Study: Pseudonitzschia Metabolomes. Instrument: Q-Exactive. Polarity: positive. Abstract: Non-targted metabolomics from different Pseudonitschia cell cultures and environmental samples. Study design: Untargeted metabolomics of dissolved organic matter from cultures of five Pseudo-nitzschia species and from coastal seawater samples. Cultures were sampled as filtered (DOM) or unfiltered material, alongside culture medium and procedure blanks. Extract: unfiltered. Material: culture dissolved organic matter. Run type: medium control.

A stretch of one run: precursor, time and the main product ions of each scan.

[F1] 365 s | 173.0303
95.086 [12]
97.008 [24]
99.003 [112]
104.009 [16]
122.019 [636]
132.004 [199]
145.035 [18]
149.941 [16]
150.014 [999]
173.030 [36]

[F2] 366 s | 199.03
78.997 [32]
97.008 [176]
106.992 [395]
125.003 [999]
130.008 [18]
148.019 [31]
158.003 [434]
176.014 [297]

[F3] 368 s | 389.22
79.055 [16]
95.049 [15]
95.085 [16]
107.086 [20]
261.131 [999]
297.150 [18]
325.178 [22]
343.152 [18]
371.145 [19]
371.187 [17]

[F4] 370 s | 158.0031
78.997 [80]
97.008 [441]
106.992 [396]
120.024 [17]
125.003 [999]
130.008 [20]
148.019 [40]
158.003 [19]

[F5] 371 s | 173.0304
97.008 [27]
99.003 [110]
104.009 [15]
122.019 [640]
132.004 [197]
145.035 [17]
149.941 [18]
150.014 [999]
173.030 [36]

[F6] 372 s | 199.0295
78.997 [33]
97.008 [188]
106.992 [394]
125.003 [999]
130.008 [20]
148.019 [33]
158.003 [448]
176.014 [297]

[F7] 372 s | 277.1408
84.960 [79]
168.991 [23]
171.117 [22]
185.133 [16]
212.947 [110]
230.957 [167]
231.138 [23]
254.088 [20]
259.132 [20]
277.141 [999]

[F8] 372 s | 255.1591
109.101 [492]
133.101 [607]
151.112 [481]
159.117 [999]
161.096 [335]
173.133 [415]
177.128 [445]
191.143 [400]
209.154 [748]
219.139 [632]

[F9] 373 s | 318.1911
95.086 [154]
97.065 [716]
99.044 [999]
101.060 [355]
109.065 [72]
115.076 [307]
123.081 [132]
125.060 [70]
137.096 [111]
157.086 [332]

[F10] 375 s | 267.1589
123.081 [233]
149.096 [228]
179.107 [266]
189.127 [237]
203.143 [245]
207.139 [318]
221.154 [220]
231.138 [959]
249.149 [999]
267.159 [660]

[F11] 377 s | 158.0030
78.997 [77]
97.008 [440]
106.992 [388]
120.024 [16]
125.003 [999]
130.008 [21]
148.019 [37]
158.003 [17]

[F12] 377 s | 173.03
80.993 [10]
97.008 [24]
99.003 [108]
104.009 [14]
122.019 [639]
132.004 [193]
145.035 [18]
149.941 [16]
150.014 [999]
173.030 [36]

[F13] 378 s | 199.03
78.997 [33]
97.008 [187]
106.992 [402]
125.003 [999]
130.008 [19]
139.075 [10]
148.019 [37]
158.003 [445]
176.014 [308]

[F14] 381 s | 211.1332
107.086 [267]
109.065 [254]
113.060 [437]
119.086 [225]
123.081 [234]
123.117 [239]
135.081 [453]
147.117 [378]
151.112 [999]
193.123 [289]

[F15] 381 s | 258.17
85.065 [16]
111.081 [497]
113.060 [999]
121.101 [46]
177.128 [101]
195.138 [107]
205.123 [86]
223.133 [382]
241.144 [270]
258.169 [51]

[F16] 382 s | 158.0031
78.997 [79]
97.008 [450]
106.992 [389]
120.024 [16]
125.003 [999]
130.008 [21]
148.019 [37]
158.003 [18]

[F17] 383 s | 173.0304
97.008 [27]
99.003 [110]
104.009 [15]
122.019 [641]
132.004 [198]
145.035 [18]
149.941 [15]
150.014 [999]
173.030 [38]

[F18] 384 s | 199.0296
78.997 [34]
97.008 [189]
106.992 [389]
125.003 [999]
130.008 [21]
148.019 [34]
158.003 [452]
176.014 [295]

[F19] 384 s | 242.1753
95.086 [293]
113.060 [209]
119.086 [190]
161.133 [999]
171.117 [217]
179.143 [619]
189.128 [425]
207.139 [273]
225.149 [195]
242.174 [294]

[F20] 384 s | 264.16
154.995 [107]
157.011 [50]
173.006 [919]
178.972 [49]
222.961 [254]
223.094 [57]
240.972 [60]
241.105 [687]
246.111 [70]
264.158 [999]

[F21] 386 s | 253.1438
107.086 [379]
113.060 [420]
133.102 [439]
147.117 [435]
175.112 [568]
189.128 [578]
193.123 [717]
207.139 [546]
235.133 [839]
253.143 [999]

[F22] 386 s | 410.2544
189.127 [59]
212.144 [58]
213.128 [108]
217.123 [118]
231.139 [403]
259.133 [619]
291.159 [999]
328.225 [247]
378.230 [110]
392.246 [222]

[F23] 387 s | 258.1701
111.081 [600]
113.060 [999]
121.101 [55]
177.128 [118]
195.138 [138]
205.123 [104]
223.133 [392]
240.232 [33]
241.144 [412]
258.172 [30]

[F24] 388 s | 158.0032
78.997 [80]
97.008 [434]
106.992 [386]
120.024 [16]
125.003 [999]
130.008 [21]
148.019 [37]
158.003 [18]

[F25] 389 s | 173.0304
97.008 [25]
99.003 [107]
104.009 [17]
122.019 [640]
132.004 [197]
145.035 [19]
149.941 [15]
150.014 [999]
173.030 [32]

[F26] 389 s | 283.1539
123.081 [341]
155.070 [228]
177.128 [241]
185.081 [999]
203.143 [427]
205.123 [348]
219.139 [310]
247.134 [374]
265.142 [359]
283.152 [654]

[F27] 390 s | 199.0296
78.997 [33]
97.008 [192]
106.992 [390]
113.060 [12]
125.003 [999]
130.008 [21]
148.019 [33]
158.003 [440]
176.014 [307]

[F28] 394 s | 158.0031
78.997 [77]
97.008 [428]
106.992 [379]
120.024 [16]
125.003 [999]
130.008 [20]
148.019 [34]
158.003 [19]

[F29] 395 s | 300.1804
107.086 [77]
113.060 [88]
181.086 [191]
181.122 [86]
205.123 [70]
207.102 [75]
223.133 [333]
225.113 [234]
265.144 [383]
283.154 [999]

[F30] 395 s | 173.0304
97.008 [25]
99.003 [108]
104.009 [16]
122.019 [643]
132.004 [193]
145.035 [20]
149.941 [14]
150.014 [999]
173.030 [34]
